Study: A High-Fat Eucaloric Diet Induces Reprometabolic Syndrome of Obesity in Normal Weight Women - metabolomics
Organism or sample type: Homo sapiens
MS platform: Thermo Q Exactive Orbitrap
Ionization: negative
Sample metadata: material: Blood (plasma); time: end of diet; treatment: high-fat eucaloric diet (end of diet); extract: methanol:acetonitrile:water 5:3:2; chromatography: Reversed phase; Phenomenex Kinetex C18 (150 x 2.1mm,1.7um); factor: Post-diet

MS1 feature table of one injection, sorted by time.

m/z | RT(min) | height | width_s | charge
154.946 | 1.36 | 2.5e5 | 40 | -
116.924 | 1.36 | 3.2e4 | 6 | -
80.000 | 1.36 | 1.3e4 | 6 | -
214.939 | 1.36 | 1.1e4 | 18 | -
185.118 | 1.36 | 1.1e4 | 26 | -
89.034 | 1.36 | 1.0e4 | 16 | -
272.884 | 1.37 | 6.5e4 | 31 | -
116.923 | 1.37 | 3.4e4 | 15 | -
116.933 | 1.37 | 1.7e4 | 41 | -
136.936 | 1.37 | 1.6e4 | 38 | -
233.924 | 1.37 | 1.4e4 | 34 | -
125.071 | 1.37 | 1.2e4 | 7 | -
219.077 | 1.37 | 9.6e3 | 4 | -
176.929 | 1.37 | 9.1e3 | 2 | -
350.861 | 1.37 | 8.8e3 | 4 | -
138.909 | 1.38 | 3.9e4 | 6 | -
118.941 | 1.38 | 3.2e4 | 44 | -
196.936 | 1.38 | 1.4e4 | 8 | -
236.912 | 1.38 | 1.2e4 | 3 | -
256.847 | 1.38 | 9.9e3 | 4 | -
96.044 | 1.38 | 9.1e3 | 3 | -
156.954 | 1.39 | 1.6e5 | 4 | -
100.984 | 1.39 | 1.5e5 | 5 | -
194.939 | 1.39 | 1.4e5 | 26 | -
152.938 | 1.39 | 7.6e4 | 9 | -
254.961 | 1.39 | 6.9e4 | 5 | -
156.920 | 1.39 | 6.2e4 | 7 | -
200.944 | 1.39 | 5.6e4 | 3 | -
178.962 | 1.39 | 5.5e4 | 4 | -
178.902 | 1.39 | 4.7e4 | 3 | -
122.966 | 1.39 | 4.0e4 | 3 | -
180.925 | 1.39 | 3.7e4 | 3 | -
234.932 | 1.39 | 3.0e4 | 3 | -
174.920 | 1.39 | 2.8e4 | 4 | -
166.957 | 1.39 | 2.7e4 | 4 | -
254.907 | 1.39 | 2.6e4 | 21 | -
195.939 | 1.39 | 2.2e4 | 4 | -
314.928 | 1.39 | 2.1e4 | 6 | -
136.969 | 1.39 | 1.9e4 | 5 | -
92.927 | 1.39 | 1.2e4 | 7 | -
173.046 | 1.39 | 8.8e3 | 3 | -
188.939 | 1.40 | 8.9e4 | 3 | -
182.988 | 1.40 | 3.6e4 | 5 | -
222.927 | 1.40 | 3.4e4 | 3 | -
116.961 | 1.40 | 2.4e4 | 3 | -
300.912 | 1.40 | 2.4e4 | 10 | -
202.960 | 1.40 | 1.9e4 | 3 | -
246.898 | 1.40 | 1.8e4 | 2 | -
244.875 | 1.40 | 1.8e4 | 2 | -
276.943 | 1.40 | 1.6e4 | 4 | -
206.950 | 1.40 | 1.5e4 | 2 | -
112.026 | 1.40 | 1.1e4 | 2 | -
76.957 | 1.40 | 1.0e4 | 9 | -
162.959 | 1.40 | 2.3e5 | 3 | -
228.932 | 1.40 | 1.3e5 | 3 | -
164.977 | 1.40 | 1.6e4 | 4 | -
272.922 | 1.40 | 1.5e4 | 2 | -
182.923 | 1.40 | 1.3e4 | 2 | -
177.982 | 1.40 | 1.2e4 | 4 | -
184.949 | 1.41 | 2.6e5 | 3 | -
240.945 | 1.41 | 1.4e5 | 5 | -
256.927 | 1.41 | 1.3e5 | 3 | -
204.970 | 1.41 | 8.4e4 | 3 | -
198.965 | 1.41 | 5.7e4 | 4 | -
262.928 | 1.41 | 5.1e4 | 3 | -
294.904 | 1.41 | 4.6e4 | 2 | -
144.974 | 1.41 | 4.2e4 | 4 | -
270.943 | 1.41 | 3.8e4 | 3 | -
224.942 | 1.41 | 3.8e4 | 3 | -
208.921 | 1.41 | 3.5e4 | 3 | -
164.956 | 1.41 | 2.6e4 | 5 | -
334.897 | 1.41 | 2.6e4 | 2 | -
230.947 | 1.41 | 2.2e4 | 2 | -
268.925 | 1.41 | 2.2e4 | 2 | -
118.950 | 1.41 | 1.6e4 | 4 | -
185.949 | 1.41 | 1.6e4 | 3 | -
242.942 | 1.41 | 1.6e4 | 3 | -
310.936 | 1.41 | 1.5e4 | 2 | -
290.915 | 1.41 | 1.5e4 | 2 | -
241.945 | 1.41 | 1.2e4 | 9 | -
258.943 | 1.42 | 2.7e5 | 3 | -
176.983 | 1.42 | 2.6e5 | 7 | -
324.915 | 1.42 | 1.1e5 | 2 | -
206.898 | 1.42 | 7.0e4 | 3 | -
272.958 | 1.42 | 6.1e4 | 4 | -
296.920 | 1.42 | 6.0e4 | 2 | -
163.967 | 1.42 | 5.6e4 | 4 | -
252.938 | 1.42 | 5.5e4 | 3 | -
150.961 | 1.42 | 5.3e4 | 4 | -
168.972 | 1.42 | 4.6e4 | 4 | -
308.933 | 1.42 | 3.4e4 | 3 | -
330.915 | 1.42 | 3.3e4 | 3 | -
364.907 | 1.42 | 3.0e4 | 2 | -
276.909 | 1.42 | 2.5e4 | 2 | -
320.925 | 1.42 | 2.4e4 | 3 | -
338.930 | 1.42 | 2.2e4 | 2 | -
406.918 | 1.42 | 2.1e4 | 2 | -
186.929 | 1.42 | 1.8e4 | 3 | -
390.883 | 1.42 | 1.8e4 | 2 | -
266.953 | 1.42 | 1.7e4 | 3 | -
248.914 | 1.42 | 1.6e4 | 3 | -
142.948 | 1.42 | 1.6e4 | 3 | -
246.891 | 1.42 | 1.5e4 | 3 | -
115.001 | 1.42 | 1.5e4 | 9 | -
124.982 | 1.42 | 1.4e4 | 3 | -
262.954 | 1.42 | 1.4e4 | 2 | -
217.966 | 1.42 | 1.3e4 | 3 | -
292.930 | 1.42 | 1.3e4 | 2 | -
344.931 | 1.42 | 1.2e4 | 3 | -
178.980 | 1.42 | 1.1e4 | 3 | -
326.930 | 1.43 | 1.9e5 | 3 | -
232.965 | 1.43 | 1.9e5 | 5 | -
230.955 | 1.43 | 1.2e5 | 3 | -
128.979 | 1.43 | 1.2e5 | 4 | -
392.902 | 1.43 | 6.7e4 | 3 | -
340.946 | 1.43 | 5.6e4 | 4 | -
298.943 | 1.43 | 3.4e4 | 4 | -
398.903 | 1.43 | 2.9e4 | 4 | -
126.993 | 1.43 | 1.8e4 | 8 | -
278.924 | 1.43 | 1.7e4 | 2 | -
344.896 | 1.43 | 1.7e4 | 2 | -
432.894 | 1.43 | 1.6e4 | 2 | -
322.949 | 1.43 | 1.6e4 | 4 | -
412.918 | 1.43 | 1.4e4 | 3 | -
303.964 | 1.43 | 1.3e4 | 2 | -
354.925 | 1.43 | 3.3e5 | 4 | 1
394.918 | 1.43 | 1.1e5 | 3 | -
462.906 | 1.43 | 8.4e4 | 3 | -
244.971 | 1.43 | 6.2e4 | 5 | -
460.890 | 1.43 | 3.9e4 | 3 | -
274.886 | 1.43 | 3.1e4 | 3 | -
140.980 | 1.43 | 2.3e4 | 5 | -
422.913 | 1.44 | 1.9e5 | 4 | -
102.955 | 1.44 | 1.5e5 | 4 | -
229.019 | 1.44 | 5.4e4 | 2 | -
184.915 | 1.44 | 5.0e4 | 5 | -
104.952 | 1.44 | 4.9e4 | 4 | -
500.882 | 1.44 | 2.0e4 | 2 | -
238.932 | 1.44 | 1.9e4 | 3 | -
170.943 | 1.44 | 1.9e4 | 3 | -
93.990 | 1.44 | 1.8e4 | 6 | -
568.870 | 1.44 | 1.7e4 | 2 | -
187.992 | 1.44 | 1.7e4 | 2 | -
131.035 | 1.44 | 1.5e4 | 13 | -
528.877 | 1.45 | 4.0e4 | 3 | -
596.865 | 1.45 | 3.6e4 | 3 | -
306.919 | 1.45 | 1.8e4 | 3 | -
474.905 | 1.45 | 1.8e4 | 3 | -
302.969 | 1.45 | 3.7e5 | 4 | 1
166.993 | 1.45 | 3.5e5 | 12 | -
368.941 | 1.45 | 2.4e5 | 4 | 1
436.928 | 1.45 | 2.1e5 | 4 | -
370.956 | 1.45 | 2.0e5 | 4 | -
356.941 | 1.45 | 1.9e5 | 4 | -
300.953 | 1.45 | 1.8e5 | 4 | -
490.900 | 1.45 | 1.7e5 | 3 | -
384.936 | 1.45 | 1.7e5 | 4 | -
438.944 | 1.45 | 1.0e5 | 3 | -
558.888 | 1.45 | 9.3e4 | 3 | -
424.929 | 1.45 | 8.5e4 | 4 | -
530.893 | 1.45 | 6.4e4 | 4 | -
408.933 | 1.45 | 5.8e4 | 4 | -
476.921 | 1.45 | 5.2e4 | 4 | -
598.880 | 1.45 | 4.3e4 | 3 | -
199.069 | 1.45 | 4.0e4 | 18 | -
612.896 | 1.45 | 3.8e4 | 3 | -
129.975 | 1.45 | 3.5e4 | 4 | -
666.867 | 1.45 | 2.8e4 | 2 | -
610.880 | 1.45 | 2.7e4 | 3 | -
312.959 | 1.45 | 2.7e4 | 8 | -
664.853 | 1.45 | 2.6e4 | 3 | -
588.899 | 1.45 | 2.5e4 | 3 | -
492.917 | 1.45 | 2.4e4 | 2 | -
680.883 | 1.45 | 2.3e4 | 3 | -
542.893 | 1.45 | 1.9e4 | 3 | -
68.994 | 1.45 | 1.3e4 | 3 | -
316.985 | 1.46 | 2.9e5 | 6 | 1
398.951 | 1.46 | 2.7e5 | 5 | 1
234.981 | 1.46 | 2.5e5 | 6 | 1
248.997 | 1.46 | 2.1e5 | 13 | -
384.972 | 1.46 | 1.7e5 | 4 | -
466.939 | 1.46 | 1.6e5 | 3 | -
382.957 | 1.46 | 1.6e5 | 5 | -
504.916 | 1.46 | 1.5e5 | 3 | -
518.931 | 1.46 | 1.3e5 | 4 | -
450.944 | 1.46 | 1.3e5 | 5 | -
572.903 | 1.46 | 1.1e5 | 3 | -
452.923 | 1.46 | 1.0e5 | 3 | -
534.926 | 1.46 | 9.4e4 | 3 | -
452.960 | 1.46 | 7.8e4 | 4 | -
314.969 | 1.46 | 7.7e4 | 5 | -
640.891 | 1.46 | 7.6e4 | 3 | -
626.875 | 1.46 | 5.9e4 | 3 | -
171.002 | 1.46 | 5.5e4 | 4 | -
708.879 | 1.46 | 5.2e4 | 3 | -
520.910 | 1.46 | 4.9e4 | 3 | -
616.930 | 1.46 | 4.8e4 | 5 | -
544.909 | 1.46 | 4.7e4 | 3 | -
157.011 | 1.46 | 3.7e4 | 12 | -
158.990 | 1.46 | 3.6e4 | 4 | -
694.863 | 1.46 | 3.5e4 | 3 | -
506.932 | 1.46 | 2.9e4 | 2 | -
776.867 | 1.46 | 2.7e4 | 2 | -
746.856 | 1.46 | 2.6e4 | 2 | -
684.918 | 1.46 | 2.4e4 | 2 | -
678.869 | 1.46 | 2.3e4 | 2 | -
380.946 | 1.46 | 2.1e4 | 4 | -
506.874 | 1.46 | 2.1e4 | 2 | -
394.962 | 1.46 | 1.8e4 | 5 | -
434.918 | 1.46 | 1.6e4 | 2 | -
438.887 | 1.46 | 1.6e4 | 2 | -
480.906 | 1.46 | 1.5e4 | 3 | -
263.972 | 1.46 | 1.2e4 | 3 | -
548.942 | 1.47 | 1.1e5 | 5 | -
586.919 | 1.47 | 8.9e4 | 4 | -
722.895 | 1.47 | 5.6e4 | 3 | -
246.981 | 1.47 | 5.3e4 | 7 | -
602.914 | 1.47 | 3.8e4 | 3 | -
258.987 | 1.47 | 3.3e4 | 7 | -
490.936 | 1.47 | 2.9e4 | 4 | -
462.950 | 1.47 | 2.9e4 | 6 | -
558.923 | 1.47 | 2.6e4 | 4 | -
520.890 | 1.47 | 1.8e4 | 2 | -
158.006 | 1.47 | 1.8e4 | 7 | -
534.962 | 1.47 | 1.7e4 | 3 | -
538.909 | 1.47 | 1.6e4 | 2 | -
398.988 | 1.47 | 1.3e5 | 6 | -
654.907 | 1.47 | 7.5e4 | 3 | -
466.975 | 1.47 | 7.3e4 | 6 | -
736.910 | 1.47 | 3.8e4 | 4 | -
790.881 | 1.47 | 3.5e4 | 3 | -
698.935 | 1.47 | 3.0e4 | 4 | -
626.911 | 1.47 | 2.8e4 | 3 | -
328.985 | 1.47 | 2.6e4 | 9 | -
304.927 | 1.47 | 2.2e4 | 2 | -
448.934 | 1.47 | 2.1e4 | 3 | -
466.918 | 1.47 | 2.1e4 | 3 | -
520.947 | 1.47 | 1.9e4 | 3 | -
104.017 | 1.47 | 1.9e4 | 35 | -
572.939 | 1.47 | 1.8e4 | 3 | -
600.935 | 1.48 | 8.3e4 | 5 | -
464.960 | 1.48 | 8.2e4 | 6 | -
668.923 | 1.48 | 6.6e4 | 4 | -
534.906 | 1.48 | 1.8e4 | 5 | -
602.892 | 1.48 | 1.6e4 | 2 | -
412.967 | 1.49 | 3.9e5 | 9 | 1
331.000 | 1.49 | 2.7e5 | 9 | 1
480.954 | 1.49 | 2.1e5 | 6 | -
141.010 | 1.49 | 1.1e5 | 5 | -
532.947 | 1.49 | 9.5e4 | 5 | -
396.972 | 1.49 | 8.9e4 | 7 | -
546.963 | 1.49 | 8.7e4 | 5 | -
630.946 | 1.49 | 8.5e4 | 5 | -
480.991 | 1.49 | 6.5e4 | 6 | -
682.938 | 1.49 | 6.0e4 | 4 | -
750.925 | 1.49 | 4.0e4 | 5 | -
495.974 | 1.49 | 3.9e4 | 7 | -
141.008 | 1.49 | 3.4e4 | 7 | -
818.914 | 1.49 | 3.0e4 | 4 | -
804.898 | 1.49 | 2.5e4 | 3 | -
832.929 | 1.49 | 2.3e4 | 4 | -
482.913 | 1.49 | 2.2e4 | 4 | -
141.006 | 1.49 | 1.8e4 | 5 | -
640.927 | 1.49 | 1.7e4 | 3 | -
548.978 | 1.49 | 1.7e4 | 3 | -
684.894 | 1.49 | 1.6e4 | 4 | -
696.954 | 1.50 | 4.9e4 | 6 | -
476.965 | 1.50 | 2.9e4 | 10 | -
616.908 | 1.50 | 2.0e4 | 4 | -
562.957 | 1.50 | 1.5e5 | 7 | -
263.980 | 1.50 | 7.3e4 | 13 | -
478.975 | 1.50 | 6.9e4 | 7 | -
614.950 | 1.50 | 6.8e4 | 6 | -
628.966 | 1.50 | 5.8e4 | 7 | -
778.957 | 1.50 | 4.1e4 | 5 | -
645.964 | 1.50 | 1.9e4 | 3 | -
182.012 | 1.50 | 1.8e4 | 4 | -
712.951 | 1.51 | 3.0e4 | 5 | -
326.975 | 1.52 | 3.7e4 | 10 | -
291.024 | 1.52 | 1.7e4 | 1 | -
576.973 | 1.52 | 2.4e5 | 8 | -
710.969 | 1.52 | 5.6e4 | 4 | -
410.988 | 1.52 | 5.2e4 | 9 | -
764.942 | 1.52 | 4.4e4 | 5 | -
642.982 | 1.52 | 3.7e4 | 7 | -
822.983 | 1.52 | 3.0e4 | 4 | -
544.952 | 1.52 | 1.9e4 | 4 | -
346.019 | 1.52 | 1.3e4 | 4 | -
494.970 | 1.53 | 3.6e5 | 9 | -
658.977 | 1.53 | 1.8e5 | 6 | -
413.003 | 1.53 | 1.3e5 | 9 | -
442.002 | 1.53 | 1.2e5 | 8 | -
644.962 | 1.53 | 1.2e5 | 5 | -
754.996 | 1.53 | 1.1e5 | 5 | -
524.005 | 1.53 | 1.0e5 | 6 | 1
769.011 | 1.53 | 8.1e4 | 5 | -
606.008 | 1.53 | 7.6e4 | 5 | -
560.978 | 1.53 | 7.4e4 | 6 | -
740.982 | 1.53 | 7.4e4 | 5 | -
427.986 | 1.53 | 7.4e4 | 8 | -
495.007 | 1.53 | 5.9e4 | 6 | -
726.966 | 1.53 | 5.5e4 | 6 | -
846.944 | 1.53 | 4.6e4 | 3 | -
673.996 | 1.53 | 4.1e4 | 6 | -
492.991 | 1.53 | 3.7e4 | 7 | -
792.973 | 1.53 | 3.6e4 | 5 | -
724.985 | 1.53 | 3.5e4 | 4 | -
851.014 | 1.53 | 3.1e4 | 4 | -
808.969 | 1.53 | 2.8e4 | 4 | -
558.968 | 1.53 | 2.8e4 | 5 | -
158.938 | 1.53 | 1.9e4 | 2 | -
67.224 | 1.53 | 1.8e4 | 3 | -
656.997 | 1.53 | 1.6e4 | 3 | -
100.998 | 1.53 | 1.6e5 | 1 | -
806.988 | 1.53 | 1.8e4 | 2 | -
874.974 | 1.54 | 2.8e4 | 4 | -
263.013 | 1.54 | 2.4e5 | 10 | -
126.995 | 1.54 | 1.4e5 | 2 | -
141.029 | 1.54 | 4.2e4 | 5 | -
504.997 | 1.54 | 2.9e4 | 6 | -
726.941 | 1.54 | 2.5e4 | 6 | -
862.917 | 1.54 | 2.2e4 | 2 | -
728.922 | 1.54 | 1.9e4 | 2 | -
590.989 | 1.55 | 3.7e5 | 6 | 1
551.033 | 1.55 | 3.4e5 | 6 | 1
619.020 | 1.55 | 3.2e5 | 5 | 1
141.011 | 1.55 | 2.4e5 | 2 | -
672.993 | 1.55 | 2.4e5 | 6 | -
687.008 | 1.55 | 2.3e5 | 6 | 1
345.016 | 1.55 | 2.1e5 | 7 | -
277.995 | 1.55 | 2.0e5 | 9 | -
113.980 | 1.55 | 1.3e5 | 11 | -
633.036 | 1.55 | 1.3e5 | 6 | -
375.015 | 1.55 | 7.2e4 | 6 | -
756.954 | 1.55 | 7.0e4 | 6 | -
141.025 | 1.55 | 6.0e4 | 8 | -
361.000 | 1.55 | 5.1e4 | 7 | -
126.993 | 1.55 | 5.1e4 | 3 | -
783.026 | 1.55 | 5.0e4 | 5 | -
836.999 | 1.55 | 4.8e4 | 3 | -
185.017 | 1.55 | 4.2e4 | 6 | -
389.031 | 1.55 | 4.1e4 | 6 | -
562.936 | 1.55 | 3.6e4 | 8 | -
490.981 | 1.55 | 3.5e4 | 6 | -
127.008 | 1.55 | 3.3e4 | 4 | -
659.980 | 1.55 | 3.2e4 | 5 | -
860.960 | 1.55 | 3.1e4 | 5 | -
290.991 | 1.55 | 3.0e4 | 3 | -
264.981 | 1.55 | 2.8e4 | 9 | -
443.004 | 1.55 | 2.7e4 | 5 | -
69.016 | 1.55 | 2.7e4 | 2 | -
291.024 | 1.55 | 2.7e4 | 3 | -
574.994 | 1.55 | 2.6e4 | 6 | -
126.055 | 1.55 | 2.4e4 | 3 | -
348.001 | 1.55 | 2.3e4 | 2 | -
564.916 | 1.55 | 2.1e4 | 5 | -
780.914 | 1.55 | 1.9e4 | 4 | -
210.007 | 1.56 | 1.6e5 | 9 | -
124.000 | 1.56 | 7.2e4 | 9 | -
113.992 | 1.56 | 5.3e4 | 7 | -
712.926 | 1.56 | 2.3e4 | 3 | -
701.023 | 1.56 | 1.4e5 | 6 | 1
293.012 | 1.56 | 9.4e4 | 7 | -
715.039 | 1.56 | 7.6e4 | 5 | -
211.008 | 1.56 | 5.5e4 | 4 | -
225.024 | 1.56 | 5.3e4 | 6 | -
731.013 | 1.56 | 4.6e4 | 4 | -
171.047 | 1.56 | 2.3e4 | 4 | -
84.020 | 1.56 | 2.1e4 | 2 | -
99.976 | 1.56 | 1.8e4 | 2 | -
118.013 | 1.56 | 1.6e4 | 2 | -
772.928 | 1.57 | 3.2e4 | 6 | -
340.990 | 1.57 | 2.6e4 | 9 | -
83.010 | 1.57 | 2.2e4 | 7 | -
155.032 | 1.57 | 1.9e4 | 6 | -
374.014 | 1.58 | 2.6e5 | 6 | -
127.995 | 1.58 | 1.7e5 | 9 | -
213.085 | 1.58 | 8.5e4 | 17 | -
82.002 | 1.58 | 6.5e4 | 7 | -
278.996 | 1.58 | 5.4e4 | 8 | -
116.971 | 1.58 | 4.0e4 | 18 | -
646.919 | 1.58 | 3.1e4 | 9 | -
630.924 | 1.58 | 3.0e4 | 7 | -
113.071 | 1.58 | 2.8e4 | 11 | -
742.938 | 1.58 | 2.8e4 | 7 | -
788.902 | 1.58 | 2.7e4 | 6 | -
634.039 | 1.58 | 2.4e4 | 5 | -
191.057 | 1.58 | 1.9e4 | 4 | -
196.992 | 1.58 | 1.8e4 | 3 | -
157.487 | 1.58 | 1.8e4 | 3 | -
620.979 | 1.58 | 3.5e5 | 5 | 1
143.020 | 1.58 | 3.0e5 | 8 | 1
634.994 | 1.58 | 3.0e5 | 5 | 1
567.007 | 1.58 | 2.6e5 | 4 | 1
568.965 | 1.58 | 2.3e5 | 5 | 1
510.944 | 1.58 | 2.1e5 | 6 | -
702.982 | 1.58 | 2.1e5 | 5 | 1
388.030 | 1.58 | 2.1e5 | 6 | -
359.999 | 1.58 | 1.9e5 | 8 | -
636.953 | 1.58 | 1.8e5 | 5 | 1
